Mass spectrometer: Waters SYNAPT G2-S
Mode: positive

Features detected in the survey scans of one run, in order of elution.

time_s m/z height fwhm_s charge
331 261.130 3.5e2 23 -
331 177.966 3.5e2 28 -
334 233.116 9.5e2 23 -
334 191.142 8.5e2 21 -
334 429.149 7.2e2 35 -
334 140.068 5.9e2 21 -
334 166.085 5.3e2 35 -
334 163.111 4.9e2 32 -
334 111.968 4.2e2 32 -
339 142.966 9.9e2 35 -
339 453.171 9.7e2 24 -
339 192.947 6.5e2 28 -
339 181.932 5.5e2 32 -
339 117.935 5.5e2 32 -
339 237.933 4.7e2 21 -
343 486.229 7.6e2 17 -
343 130.049 7.6e2 52 -
343 175.147 6.7e2 25 -
343 195.138 6.6e2 24 -
343 199.021 6.1e2 28 -
343 177.128 3.8e2 35 -
348 219.174 1.1e3 15 -
348 107.086 9.7e2 24 -
348 307.151 9.4e2 32 -
348 161.133 9.4e2 24 -
348 191.106 8.8e2 24 -
348 413.264 8.8e2 35 -
348 149.061 8.6e2 20 -
348 251.163 8.2e2 12 -
348 165.091 8.0e2 28 -
348 471.157 5.8e2 20 -
348 167.072 5.3e2 32 -
348 223.131 4.5e2 24 -
348 334.066 3.3e2 40 -
348 347.185 3.2e2 35 -
351 221.154 1.1e3 12 -
351 148.112 9.6e2 35 -
351 100.957 8.9e2 35 -
351 449.179 8.2e2 24 -
351 221.117 7.9e2 24 -
